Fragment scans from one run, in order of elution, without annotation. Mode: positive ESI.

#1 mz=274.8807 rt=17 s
273.1303:13 273.1666:100

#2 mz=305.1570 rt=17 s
146.9958:30 148.9370:3 148.9913:5 152.9445:54 155.0210:6 155.9308:3 165.0058:35 166.0086:9 167.0021:10 167.0891:4 170.9549:42 183.0149:13 185.0177:3 188.9657:23 212.2395:8 226.0155:3 233.1497:8 303.1385:5 303.1841:4 305.1573:100

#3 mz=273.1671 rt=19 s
151.0000:4 152.0673:3 152.9955:3 157.0110:8 159.0066:3 166.9965:18 185.0069:16 192.1000:3 193.0365:3 193.0841:3 194.0745:4 194.9890:25 212.0397:6 213.0015:3 215.0599:4 229.0708:3 271.1525:10 273.1671:100

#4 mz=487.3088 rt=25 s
145.1020:6 159.1143:5 193.1228:3 199.1465:4 201.1661:3 213.1660:10 227.1880:4 239.1802:5 245.1539:9 259.1699:3 271.1051:3 273.1849:5 315.1389:5 319.2358:4 337.2535:5 355.2640:100 356.2675:34 357.2677:4 373.2773:13 374.2794:3 425.2660:9 426.2649:3

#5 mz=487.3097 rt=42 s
147.1172:5 161.1309:3 171.1168:3 175.1503:3 199.1469:5 211.1433:3 213.1637:9 215.1801:3 227.1425:4 227.1821:3 241.1982:3 245.1509:7 261.1841:3 274.1834:3 287.1539:6 337.2510:6 338.2592:3 355.2638:100 356.2209:3 356.2653:24 357.2638:3 373.2758:10

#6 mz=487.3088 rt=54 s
145.1004:6 147.1161:2 159.1160:4 161.1308:2 185.1318:3 199.1478:3 213.1623:8 227.1408:3 227.1786:2 241.1974:3 245.1512:6 247.1710:3 255.2119:3 259.1642:2 261.1850:3 313.2162:3 337.2526:6 355.2634:100 356.2651:28 357.2725:3 373.2730:12 374.2742:4

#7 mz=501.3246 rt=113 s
145.0997:8 147.1174:9 159.0084:5 159.1179:11 199.1462:5 201.1639:4 213.1641:12 215.1791:4 227.1431:9 227.1771:5 259.1690:7 261.1859:4 319.2423:7 320.2463:6 337.2546:13 369.2796:100 370.2837:21 371.2844:11 387.2914:11 421.2393:13 422.2382:6 423.2101:6

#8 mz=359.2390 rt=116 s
162.1341:4 228.0932:4 323.2154:8 341.0926:16 342.0986:5 359.2419:100

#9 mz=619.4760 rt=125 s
289.9404:6 303.2231:6 321.2384:49 322.2445:10 325.2018:9 331.9527:11 339.2378:27 340.2393:10 351.9568:10 373.9611:6 393.9690:17 413.9766:13 415.9680:12 455.9857:20 457.9791:7 475.9919:25 477.9875:31 540.0057:100 541.0048:7 558.0151:32 559.0162:7 603.4551:6

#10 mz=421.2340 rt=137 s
152.0615:9 159.1185:3 165.0703:5 167.0828:3 179.0264:3 228.0897:3 229.0406:4 243.1199:3 247.0508:9 265.0601:7 341.0942:100 342.0945:17 343.1007:5 403.2216:4 421.2384:15

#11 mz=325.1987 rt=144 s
152.0613:60 153.0692:100 154.0721:7 167.0872:7 168.0544:18 168.9152:7 169.0624:7 170.9113:11 171.0793:16 179.0836:7 195.0781:10 215.0248:23 216.0257:6 228.0934:18 229.1002:22 233.0363:71 251.0080:6 251.0474:70 252.0502:8 253.2151:16 309.0728:7 325.1984:87

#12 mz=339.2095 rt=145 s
152.0618:100 153.0663:20 163.1455:12 165.0683:36 166.0741:13 167.0862:35 177.1656:10 183.0853:9 201.0456:11 215.0245:13 228.0948:33 229.0416:30 229.0981:10 230.0465:7 233.0347:37 247.0523:53 251.0458:15 259.1201:7 265.0611:23 339.2065:15

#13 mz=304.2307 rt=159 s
149.1316:21 151.1505:6 153.1258:9 165.0059:7 167.1422:4 170.1550:9 183.0208:3 184.2055:19 191.1790:52 192.1834:4 209.1904:37 210.1956:4 212.2356:15 226.2157:100 227.2167:10 228.2276:3

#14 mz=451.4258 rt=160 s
149.1306:10 153.1279:9 156.1389:16 191.1786:46 192.1832:13 208.2033:4 209.1905:34 210.1941:8 226.2154:100 227.2209:18 267.1163:5 269.1459:6 337.2031:7 343.2356:4 421.2601:6

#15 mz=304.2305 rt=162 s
149.1327:24 150.1335:4 153.1241:8 156.1378:4 165.0054:9 170.1531:13 183.0151:4 184.2056:16 191.1792:54 192.1803:6 208.2062:7 209.1904:44 210.1867:5 212.2371:6 226.2168:100 227.2181:10 228.2348:7

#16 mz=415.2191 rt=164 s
167.0841:6 209.0754:6 228.0924:5 241.1160:6 247.0513:24 259.1212:16 265.0647:9 319.1998:11 337.2041:47 338.2103:11 339.2206:22 340.2230:5 341.0932:100 342.1003:4 353.1728:11 355.1108:29 355.2191:33 357.2301:12 375.2390:4

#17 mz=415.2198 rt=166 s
152.0617:9 166.0740:6 167.0850:11 223.0974:8 241.1109:8 247.0523:17 259.1245:15 265.0614:8 319.1964:26 321.2102:4 337.2060:61 338.2086:16 339.2151:10 341.0939:100 353.1751:9 355.1107:21 355.2178:43 356.1086:6 356.2195:10 357.2322:11 373.2344:6 413.2293:6

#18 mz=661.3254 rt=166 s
181.0821:3 305.2076:10 319.2254:3 321.2392:100 322.2457:27 323.1508:5 323.2539:6 325.1974:2 339.2156:2 343.1673:2 343.2187:3 353.2367:3 359.1970:2 361.1707:4 363.0758:55 363.2461:2 364.0779:14 365.1389:2 365.2221:4 367.2408:13

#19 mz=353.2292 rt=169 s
145.0991:17 152.0623:92 157.0996:22 165.0710:100 166.0755:80 167.0840:51 171.0899:17 179.0896:16 181.1029:34 229.0438:19 242.1204:18 247.0527:46 261.0673:43 265.0631:37 279.0756:18 333.1521:20 335.1738:23 337.0998:15 351.1416:15 351.1785:17 353.2288:45

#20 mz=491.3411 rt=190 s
193.0878:3 197.0795:4 211.0980:2 253.2132:2 265.1477:39 266.1495:6 283.1584:84 284.1584:14 285.1456:2 295.1570:3 301.1684:100 302.1715:17 357.2258:3 452.3048:6 489.2747:3 489.3189:4 491.3455:4

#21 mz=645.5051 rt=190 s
149.1329:1 153.1269:3 157.1216:2 167.1451:1 171.1371:2 283.1588:1 307.2244:4 308.2283:1 323.2565:2 343.2209:10 344.2258:3 345.2378:100 346.2408:18 347.2174:11 348.2189:1 349.2332:1 357.2328:3 358.2395:1 363.2525:1 367.2473:1 375.2411:2 643.4134:1

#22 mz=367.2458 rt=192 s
165.0721:9 166.0779:10 180.0905:5 181.1017:7 183.1036:6 197.1131:8 209.0767:5 211.1326:4 243.0588:4 261.0721:5 267.1815:6 279.0764:5 285.1917:6 297.1389:4 303.2004:8 305.2328:4 306.2346:5 322.3079:4 341.2503:7 342.2578:5 365.2357:5 367.2448:100

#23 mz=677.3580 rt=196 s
195.0988:6 305.2081:7 321.2453:6 323.1448:5 323.2563:24 324.2632:4 335.2597:4 341.2015:7 345.2378:10 353.2303:4 357.2259:4 367.2440:12 377.0940:23 377.1865:9 378.0955:5 379.2440:21 379.2825:8 380.2477:4 381.1901:4 381.2600:100 382.2670:13 675.3815:4

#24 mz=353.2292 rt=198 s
149.1331:5 165.0715:5 166.0762:6 187.0698:3 209.0774:4 219.0963:4 223.0936:4 227.0832:4 237.1046:4 252.2264:4 261.0677:5 265.1466:48 266.1571:4 283.1588:86 284.1622:21 285.1646:4 296.2958:4 301.1686:100 302.1735:16 351.1842:4 351.2150:5 353.2311:16

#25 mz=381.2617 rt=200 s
149.1339:6 173.1316:7 179.0678:6 181.0843:18 193.0838:8 195.0986:27 211.1322:9 265.1493:6 269.1799:7 283.1591:28 301.1711:23 302.1729:14 305.2074:13 307.2183:7 373.2278:6 379.2496:24 379.2800:14 381.2626:100

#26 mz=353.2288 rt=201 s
147.1134:3 149.1316:3 161.1287:3 163.1541:3 173.0562:3 191.0652:3 233.1085:4 237.1111:5 251.1307:3 252.2342:3 265.1495:39 266.1520:9 279.1470:5 283.1581:100 284.1624:21 285.1630:5 287.1494:4 301.1686:78 302.1726:19 309.1696:5 351.2112:7 353.2282:12

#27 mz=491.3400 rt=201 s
167.0684:2 179.1089:2 197.0780:3 207.1028:1 211.0946:3 253.2188:2 265.1478:41 266.1504:5 283.1141:1 283.1581:88 284.1603:16 285.1550:2 301.1686:100 302.1718:17 303.1725:2 306.1744:1 373.2758:2 413.3184:2 451.3011:2 452.3064:2 489.3107:2 491.3331:2

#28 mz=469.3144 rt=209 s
170.1169:3 191.1749:3 195.0957:2 223.2101:3 243.1160:2 269.1338:5 467.2964:10 469.3142:100

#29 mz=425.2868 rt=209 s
223.1305:4 267.1274:4 301.1714:4 365.1946:7 365.2271:8 367.1940:5 369.1209:12 423.2668:5 425.2880:100

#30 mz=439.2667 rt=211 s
155.0670:9 223.1392:3 237.1470:3 251.1304:3 269.1366:64 270.1359:7 307.1893:57 308.1924:16 340.3175:5 379.2437:5 381.2014:4 437.2179:4 439.2682:100

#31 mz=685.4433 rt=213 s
159.1140:5 195.0979:8 245.1559:7 319.2257:20 321.2402:10 325.1257:6 325.2016:7 341.1830:10 342.2700:5 355.2650:100 356.2657:23 357.2688:8 362.2684:7 367.2479:7 369.1238:7 369.1923:6 370.1228:9 373.2808:7 381.2644:6 387.1963:6 391.1104:6 413.2703:6

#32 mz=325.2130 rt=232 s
147.1152:29 175.1494:24 186.2212:100 245.2274:24 323.1467:33

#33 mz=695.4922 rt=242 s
149.0556:5 173.0957:5 247.1697:6 281.1733:6 311.1475:5 337.1572:8 337.2490:6 339.1404:9 341.1544:5 355.2646:100 356.2674:26 357.2746:6 373.2687:20 374.2784:19 381.2589:32 382.2629:9 407.2707:6 435.2516:5 655.4526:5 661.4334:8 693.3873:5 693.4269:9

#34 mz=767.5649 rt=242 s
165.0869:5 195.1036:6 265.1013:5 267.1236:6 275.1589:5 377.2314:5 381.2593:100 382.2595:19 383.2582:8 393.2607:7 395.1728:7 395.2761:83 396.2847:11 407.1737:7 407.2323:13 407.2748:40 408.2907:10 409.2916:34 410.2979:9 437.2861:7 463.3356:5 765.3735:10

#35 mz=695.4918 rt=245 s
193.0819:7 209.0785:9 213.1609:6 261.1823:5 323.1481:9 335.1784:5 337.1678:6 345.2149:5 355.2640:100 356.2692:24 363.2481:5 373.2744:24 374.2751:15 381.2617:30 382.2627:6 395.2810:6 435.2444:10 639.4603:7 656.4629:6 661.4391:6 692.4299:8 693.4659:9

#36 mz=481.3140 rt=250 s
145.0996:5 155.0650:18 181.0878:6 223.1722:7 269.1351:75 270.1389:15 311.1788:5 324.3291:5 343.1900:6 349.2346:19 478.3565:5 479.3344:8 481.3126:100

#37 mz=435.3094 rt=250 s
189.0049:6 203.1450:5 249.1840:6 253.1402:10 263.1647:21 264.1653:9 323.2594:6 414.3495:9 433.2904:14 433.3689:11 435.3081:100

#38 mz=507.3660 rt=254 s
149.1313:14 153.1299:5 163.1474:11 177.1634:5 181.0811:5 205.1545:4 209.0830:7 219.2122:17 237.2215:30 238.2255:7 255.2308:6 267.1212:4 281.1755:15 282.1763:4 315.1458:5 413.3455:6 433.2963:6 505.3189:4 505.3903:8 507.3659:100

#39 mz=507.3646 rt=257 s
149.0958:4 177.0923:5 265.1376:4 277.1424:4 279.1926:13 281.1734:11 363.2176:4 467.3038:4 505.3477:13 507.3667:100

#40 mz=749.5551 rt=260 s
197.1146:1 239.1621:1 349.2719:2 363.2505:6 363.2859:18 364.2890:4 407.2791:2 409.2925:100 410.2961:25 411.2427:1 411.2974:4 423.3123:2 713.4976:1

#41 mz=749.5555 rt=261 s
239.1650:1 363.2490:3 363.2864:10 364.2904:2 395.2810:1 409.2926:100 410.2961:21 411.2986:5 455.3123:1 713.4996:2

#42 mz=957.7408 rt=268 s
191.1790:3 209.1894:9 210.1922:2 213.1634:2 227.1999:4 241.1928:1 245.1527:2 247.1682:1 261.1850:1 263.2363:2 319.2419:1 337.2518:3 338.2551:1 341.2685:2 355.2632:100 356.2666:24 357.2692:4 373.2739:50 374.2770:13 375.2813:2

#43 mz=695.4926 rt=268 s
147.1158:5 191.1787:8 197.0813:4 209.1898:11 227.2018:7 255.2091:5 301.1687:5 337.2529:5 352.2537:6 353.1547:14 353.2244:6 353.2647:20 354.2738:7 355.1357:5 355.1989:5 355.2632:100 356.2701:28 357.1489:7 357.2704:5 363.2499:6 373.2750:28 374.2761:12

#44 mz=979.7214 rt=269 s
355.2626:1 363.2502:40 364.2544:9 365.2586:1 413.2664:33 414.2704:7 415.2724:1 431.2754:2 639.4597:100 640.4625:41 641.4636:9 642.4680:2 643.4572:1 644.4631:1

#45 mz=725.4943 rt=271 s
209.0795:16 237.1122:11 271.1652:35 299.2056:9 337.2517:10 339.1425:16 353.1579:15 355.1940:9 355.2652:22 363.2892:43 364.2879:17 383.2555:47 384.1671:15 384.2584:11 385.2314:49 390.2964:55 395.2762:21 397.3095:100 409.2914:23 413.2646:12 722.5126:12 723.4334:9

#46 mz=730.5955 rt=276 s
363.2870:23 364.2897:4 389.2669:1 390.2982:100 391.3008:25 392.3057:4 397.3086:2 398.3136:2

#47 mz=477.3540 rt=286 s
145.1024:4 181.0806:3 195.0974:15 250.1423:12 251.1605:5 255.1257:3 263.1577:4 321.2404:52 322.2412:9 323.2517:4 421.2880:7 475.3414:10 477.3542:100

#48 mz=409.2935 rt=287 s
179.1051:8 221.1689:5 237.1082:5 250.1713:7 251.1228:4 279.1578:4 339.2264:4 379.1629:5 392.3895:5 409.2932:100

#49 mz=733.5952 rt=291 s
191.1772:2 209.1893:4 227.2022:1 355.2633:1 362.3010:1 363.2846:1 365.1530:1 365.3025:100 366.3066:23 367.1723:2 367.2767:1 367.3101:2 369.1523:1 377.3052:3 391.2826:46 392.2847:11 393.2905:2 397.3140:1 398.3186:2 423.3075:1

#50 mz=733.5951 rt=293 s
156.1392:1 191.1761:1 209.1910:3 363.2857:2 365.1983:1 365.3024:100 366.3066:26 367.1693:1 367.2818:6 368.2886:2 377.3036:4 391.2823:47 392.2862:10 393.2889:2 398.3137:1 423.3073:1

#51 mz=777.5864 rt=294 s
209.1141:9 221.1751:24 250.1765:30 271.1651:88 301.1691:11 377.3026:12 391.2800:15 395.1745:9 404.3129:64 405.3163:98 406.3170:41 407.2591:12 407.3149:14 409.2919:85 410.2921:16 411.3133:9 413.2648:100 414.2643:14 423.3093:70 424.3123:10 437.3212:40 438.3315:10

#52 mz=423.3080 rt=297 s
149.1328:12 151.1477:4 153.1252:5 163.1491:8 174.9893:6 181.1643:6 195.0975:4 197.1135:5 199.1660:4 205.1947:5 209.0786:5 237.1115:8 237.1470:9 247.2409:11 251.1613:15 265.2545:19 266.2575:6 283.2581:5 293.1370:5 421.2170:4 421.2919:20 423.3072:100

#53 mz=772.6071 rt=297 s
177.1620:7 271.1141:8 283.1605:8 301.1635:15 355.2714:7 377.3026:19 391.2849:22 401.1778:8 403.1876:15 403.2835:10 404.3159:100 405.3001:48 406.3029:15 407.1602:8 407.2535:19 407.3159:15 418.3299:77 419.3300:22 421.2936:15 423.3069:31 437.3267:9 477.3218:21

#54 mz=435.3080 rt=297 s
149.1295:19 183.1012:21 237.1442:24 239.1647:35 251.1579:24 289.2145:26 433.3484:24 435.3062:100

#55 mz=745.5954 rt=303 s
171.1374:5 209.1916:4 227.2025:4 265.2506:4 281.1742:5 283.2617:6 325.3089:4 355.2568:4 357.2807:7 374.3029:3 375.3079:18 376.3111:8 377.3023:100 378.3060:24 379.2873:5 391.2812:17 397.3098:5 398.3155:3 411.3263:5 412.3287:3 455.3117:3 713.4961:9

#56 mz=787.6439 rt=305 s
149.1314:1 153.1245:1 191.1790:13 192.1824:3 209.1898:29 210.1925:5 227.2007:13 228.2035:2 333.2785:3 351.2874:1 359.2967:2 369.3004:3 391.2798:2 418.3296:26 419.3326:7 423.3081:100 424.3116:13

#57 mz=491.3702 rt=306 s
145.1000:3 155.1100:3 157.0999:3 189.1623:3 207.1362:3 211.1307:7 223.1708:3 263.1595:5 265.1762:4 321.2416:45 322.2477:13 323.2554:7 329.1985:3 451.3024:5 488.3591:3 489.3537:7 491.3714:100

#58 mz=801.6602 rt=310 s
149.1329:4 153.1258:3 157.1220:87 158.1264:10 191.1789:39 192.1822:6 209.1899:94 210.1930:12 227.2005:35 228.2035:7 347.2947:8 359.2956:7 360.2946:3 365.3058:5 383.3158:8 401.3425:2 405.2980:3 418.3292:64 419.3325:14 421.2672:2 423.3091:100 424.3127:14

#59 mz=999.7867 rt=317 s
245.1528:3 247.1694:1 319.2401:1 337.2531:3 338.2572:1 355.2630:100 356.2666:26 357.2701:3 373.2740:13 374.2783:4 581.4552:2

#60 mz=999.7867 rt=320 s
245.1534:2 247.1683:1 319.2416:2 337.2528:4 338.2552:1 355.2631:100 356.2663:26 357.2691:4 373.2739:14 374.2774:4 581.4565:2

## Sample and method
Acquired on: maXis
Preparation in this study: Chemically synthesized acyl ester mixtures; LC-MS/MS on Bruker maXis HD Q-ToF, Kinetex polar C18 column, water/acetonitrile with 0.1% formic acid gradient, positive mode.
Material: synthetic acyl ester mixture with fatty acid C14:1
Method: LC-MS/MS, maXis Q-ToF, positive mode
Run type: standard
Dataset: Synthetic mixtures of acyl esters
